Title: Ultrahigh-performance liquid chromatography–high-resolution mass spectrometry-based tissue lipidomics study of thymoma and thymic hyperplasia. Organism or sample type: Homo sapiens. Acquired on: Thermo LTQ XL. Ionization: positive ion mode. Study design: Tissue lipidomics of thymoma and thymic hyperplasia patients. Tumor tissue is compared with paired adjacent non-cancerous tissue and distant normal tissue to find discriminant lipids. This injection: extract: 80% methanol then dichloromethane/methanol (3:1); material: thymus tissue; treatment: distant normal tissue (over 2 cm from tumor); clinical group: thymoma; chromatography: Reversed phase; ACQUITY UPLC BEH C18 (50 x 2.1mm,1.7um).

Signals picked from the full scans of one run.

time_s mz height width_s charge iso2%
799 813.681 9.2e3 18 1 22
799 203.052 4.4e3 4 - -
800 171.149 5.6e4 823 - -
801 196.822 6.3e3 20 - -
801 158.963 4.7e3 46 - -
802 123.055 5.9e4 23 - -
806 831.691 6.1e3 20 1 -
806 818.587 5.5e3 44 - -
806 294.981 3.8e3 115 - -
807 762.215 1.5e4 16 1 -
808 786.250 1.6e4 14 - -
808 788.249 6.0e3 16 1 -
808 760.238 3.9e3 10 - -
810 324.216 4.2e4 120 - -
811 787.250 9.5e3 18 - -
811 109.075 8.4e3 60 - -
813 143.081 3.8e3 14 - -
819 802.628 6.5e3 24 1 -
819 805.675 3.7e3 23 - -
820 117.138 7.8e4 28 - -
824 196.820 6.6e3 13 - -
825 302.305 1.5e4 284 - -
826 117.138 7.2e4 36 - -
828 1159.998 4.4e3 11 - -
829 123.055 6.2e4 11 - -
829 614.570 5.1e4 13 1 -
829 330.336 3.4e4 282 - -
829 591.493 1.3e4 13 1 -
829 850.665 6.4e3 15 1 -
829 273.493 5.0e3 17 - -
829 130.122 4.7e3 61 - -
830 714.601 3.8e3 13 - -
832 586.539 3.7e4 13 1 -
832 824.649 7.0e3 13 - -
833 691.604 1.5e4 11 1 -
833 196.823 8.4e3 11 - -
833 359.370 6.6e3 51 - -
834 650.641 6.0e3 11 - -
834 198.717 3.7e3 8 - -
835 530.345 2.0e4 142 1 -
